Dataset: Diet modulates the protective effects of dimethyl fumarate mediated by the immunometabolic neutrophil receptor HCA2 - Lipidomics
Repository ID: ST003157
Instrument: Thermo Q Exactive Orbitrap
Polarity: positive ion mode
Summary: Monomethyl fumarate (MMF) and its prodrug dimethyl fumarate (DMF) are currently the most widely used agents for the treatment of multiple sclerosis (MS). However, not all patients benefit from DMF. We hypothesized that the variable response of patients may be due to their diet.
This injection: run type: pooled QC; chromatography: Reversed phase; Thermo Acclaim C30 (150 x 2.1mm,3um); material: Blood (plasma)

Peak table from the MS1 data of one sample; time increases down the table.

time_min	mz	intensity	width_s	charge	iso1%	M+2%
7.15	874.557	5.4e5	11	1	45	-
7.15	859.515	3.4e5	13	1	55	-
7.15	927.502	3.4e5	13	1	58	-
7.15	494.565	2.8e5	12	1	35	-
7.15	739.513	2.6e5	10	1	51	-
7.15	445.367	2.3e5	8	-	-	-
7.15	781.498	2.3e5	11	1	52	41
7.15	664.468	2.2e5	10	1	54	-
7.15	747.850	2.1e5	19	1	60	-
7.15	762.526	1.9e5	19	3	127	-
7.15	683.547	1.7e5	10	1	41	-
7.15	1063.479	1.6e5	14	1	49	-
7.15	766.537	1.5e5	14	1	40	-
7.15	941.518	1.3e5	10	-	-	-
7.15	862.479	1.2e5	12	-	-	-
7.18	726.503	2.5e6	12	1	43	-
7.18	794.491	5.1e5	16	1	47	-
7.18	995.490	2.0e5	20	1	60	-
7.18	719.568	2.0e5	9	1	41	-
7.18	808.517	1.5e5	14	1	62	-
7.18	1113.259	1.1e5	19	-	-	-
7.23	1169.714	2.7e5	15	1	70	-
7.23	1430.834	2.2e5	11	1	99	38
7.23	1452.816	1.4e5	11	1	90	-
7.23	880.584	1.4e5	17	-	-	-
7.26	733.174	3.2e5	17	3	93	-
7.26	748.184	2.7e5	17	-	-	-
7.26	634.480	2.5e5	14	1	50	-
7.26	1153.719	2.1e5	8	1	55	-
7.26	1083.713	1.5e5	7	1	72	-
7.26	597.487	1.2e5	11	1	46	-
7.26	1090.745	1.1e5	13	2	81	-
7.28	776.519	3.8e6	15	1	45	-
7.28	844.506	8.8e5	13	1	50	15
7.28	912.496	2.0e5	14	1	58	-
7.28	1105.696	1.9e5	7	1	62	-
7.28	1243.750	1.2e5	12	-	-	-
7.28	834.477	1.2e5	13	1	47	-
7.28	792.493	1.2e5	14	1	36	-
7.30	694.523	4.3e5	9	1	37	-
7.30	718.834	3.0e5	17	-	-	-
7.30	980.485	1.6e5	17	1	40	-
7.30	858.523	1.2e5	20	-	-	-
7.30	1048.472	1.2e5	12	1	61	-
7.32	829.679	2.0e5	16	-	-	-
7.32	812.520	1.5e5	11	-	-	-
7.35	861.496	1.6e5	24	-	-	-
7.37	762.504	2.2e5	11	1	48	-
7.40	774.563	1.7e6	13	1	49	13
7.40	1056.512	3.3e5	12	1	52	-
7.40	937.528	3.1e5	13	-	-	-
7.40	718.499	2.7e5	17	1	38	-
7.40	590.480	2.6e5	10	1	39	-
7.40	719.168	2.6e5	19	-	-	-
7.40	926.267	1.8e5	8	1	48	-
7.40	925.270	1.7e5	10	-	-	-
7.40	924.268	1.6e5	11	-	-	-
7.40	978.495	1.4e5	8	1	43	-
7.40	634.444	1.4e5	6	-	-	-
7.40	934.553	1.4e5	15	1	47	-
7.40	1068.732	1.2e5	18	2	123	-
7.43	608.464	5.5e6	12	1	36	7
7.43	920.537	2.1e6	13	1	51	15
7.43	870.522	1.9e6	16	1	50	16
7.43	630.446	1.2e6	13	1	38	10
7.43	988.525	5.2e5	13	1	66	18
7.43	796.545	3.4e5	13	1	45	-
7.43	1006.496	3.1e5	15	-	-	-
7.43	910.508	3.0e5	12	1	69	-
7.43	1124.500	2.4e5	12	1	46	-
7.43	689.148	1.9e5	22	3	103	-
7.43	1192.486	1.7e5	12	-	-	-
7.43	1633.095	1.1e5	7	-	-	-
7.45	727.574	9.2e5	16	1	39	12
7.45	677.558	5.3e5	12	1	35	-
7.45	742.536	5.0e5	17	1	56	-
7.45	938.507	4.3e5	15	1	50	-
7.45	868.523	3.4e5	12	1	64	-
7.45	818.508	3.2e5	14	1	50	-
7.45	429.372	2.9e5	10	-	-	-
7.45	1074.483	2.7e5	16	1	47	-
7.45	1046.720	2.5e5	15	2	124	-
7.45	889.617	2.2e5	10	1	49	40
7.45	1582.081	1.9e5	10	1	102	-
7.45	760.583	1.8e5	51	-	-	-
7.45	699.540	1.8e5	12	-	-	-
7.45	1142.471	1.7e5	15	-	-	-
7.45	839.601	1.6e5	12	1	47	-
7.45	848.573	1.5e5	31	1	61	-
7.49	820.506	2.6e6	13	1	45	11
7.49	1025.207	3.8e5	24	2	62	-
7.49	768.495	3.7e5	14	-	-	-
7.49	749.555	3.0e5	17	1	56	-
7.49	780.493	2.4e5	13	-	-	-
7.49	703.823	2.2e5	12	3	140	-
7.49	784.568	2.0e5	15	-	-	-
7.49	810.595	1.8e5	18	1	39	-
7.49	850.593	1.8e5	22	-	-	-
7.49	803.035	1.6e5	11	-	-	-
7.49	789.586	1.3e5	11	-	-	-
7.49	760.199	1.2e5	12	-	-	-
7.52	623.502	1.2e6	11	1	39	11
7.52	798.563	7.8e5	16	1	57	-
7.52	888.491	5.4e5	11	1	48	14
7.52	900.557	4.3e5	10	1	49	-
7.52	1474.838	4.0e5	8	1	72	51
7.52	927.495	3.8e5	10	-	-	-
7.52	837.495	3.7e5	22	-	-	-
7.52	810.477	3.5e5	10	1	55	43
7.52	905.516	3.4e5	10	1	50	-
7.52	956.479	3.1e5	17	1	53	-
7.52	1496.822	2.8e5	8	1	108	65
7.52	1024.469	2.6e5	16	1	57	-
7.52	860.491	2.0e5	15	-	-	-
7.52	445.366	1.6e5	24	-	-	-
7.52	883.531	1.5e5	14	-	-	-
7.52	720.539	1.5e5	8	-	-	-
7.52	693.444	1.4e5	11	-	-	-
7.55	1491.867	3.0e5	8	1	104	-
7.55	834.522	2.2e5	24	-	-	-
7.55	878.463	1.4e5	11	-	-	-
7.55	689.817	1.4e5	19	-	-	-
7.55	485.359	1.4e5	7	-	-	-
7.55	1092.454	1.2e5	13	-	-	-
7.58	712.490	1.2e5	7	-	-	-
7.60	826.534	1.6e6	15	-	-	-
7.60	894.523	3.6e5	15	-	-	-
7.60	1024.706	2.4e5	24	-	-	-
7.60	674.473	2.1e5	12	3	98	-
7.60	1007.501	1.4e5	16	-	-	-
7.60	990.187	1.2e5	13	-	-	-
7.62	743.568	5.1e5	13	1	39	-
7.62	915.510	4.9e5	16	1	26	-
7.62	982.495	4.7e5	21	1	75	-
7.62	1002.693	3.6e5	21	-	-	-
7.62	1249.737	3.6e5	9	1	87	-
7.62	769.498	2.0e5	14	-	-	-
7.66	711.540	5.7e6	11	1	39	10
7.66	792.552	4.5e6	14	1	46	16
7.66	721.584	1.5e6	13	1	44	9
7.66	880.583	1.2e6	11	1	48	15
7.66	814.535	7.1e5	14	1	60	-
7.66	836.493	5.8e5	18	-	-	-
7.66	1534.078	4.9e5	12	1	97	81
7.66	756.496	4.9e5	18	-	-	-
7.66	1227.752	4.2e5	11	1	68	-
7.66	1003.695	3.7e5	21	-	-	-
7.66	779.034	3.2e5	18	-	-	-
7.66	1050.484	3.1e5	18	1	73	-
7.66	1118.470	2.9e5	16	-	-	-
7.66	904.479	2.8e5	10	-	-	-
7.66	809.682	2.4e5	9	-	-	-
7.66	902.565	2.3e5	7	-	-	-
7.66	801.581	1.7e5	20	-	-	-
7.66	1509.068	1.6e5	11	-	-	-
7.66	652.465	1.4e5	11	-	-	-
7.66	649.517	1.1e5	19	-	-	-
7.69	846.521	4.4e6	18	1	52	13
7.69	803.602	1.3e6	12	1	45	-
7.69	794.510	6.9e5	18	1	59	32
7.69	804.043	6.5e5	11	-	-	-
7.69	825.585	4.3e5	14	-	-	-
7.69	824.578	3.3e5	23	-	-	-
7.69	1558.076	2.9e5	19	1	123	-
7.69	815.599	2.8e5	19	-	-	-
7.69	835.601	1.8e5	16	-	-	-
7.69	1195.533	1.7e5	13	-	-	-
7.73	844.522	1.6e6	12	1	50	-
7.73	1584.095	1.5e6	15	1	101	-
7.73	1634.111	1.4e6	10	1	96	63
7.73	964.523	1.4e6	15	1	64	12
7.73	1032.511	1.1e6	13	1	42	20
7.73	1612.129	8.6e5	10	1	123	55
7.73	913.526	8.2e5	16	-	-	-
7.73	914.508	7.5e5	16	-	-	-
7.73	788.520	6.3e5	11	1	45	-
7.73	738.504	6.1e5	11	1	45	-
7.73	549.487	5.1e5	13	1	42	-
7.73	910.549	4.7e5	12	1	56	-
7.73	1100.499	4.7e5	15	1	83	-
7.73	829.049	4.5e5	9	-	-	-
7.73	954.495	2.9e5	16	1	72	-
7.73	1241.318	2.5e5	12	-	-	-
7.73	1181.314	2.5e5	18	2	139	-
7.73	597.486	2.4e5	18	1	49	-
7.73	719.461	2.4e5	29	-	-	-
7.73	1652.076	2.0e5	16	-	-	-
7.73	818.058	2.0e5	12	-	-	-
7.73	704.573	1.7e5	9	-	-	-
7.73	1042.463	1.6e5	16	-	-	-
7.73	908.490	1.6e5	16	-	-	-
7.73	906.479	1.4e5	11	-	-	-
7.73	853.480	1.3e5	18	-	-	-
7.73	928.527	1.2e5	12	-	-	-
7.76	806.646	1.3e6	15	-	-	-
7.76	1562.113	1.2e6	12	1	101	-
7.76	886.507	9.7e5	12	1	66	35
7.76	734.575	8.9e5	9	1	40	-
7.76	865.617	6.2e5	19	1	56	-
7.76	1003.193	5.4e5	21	-	-	-
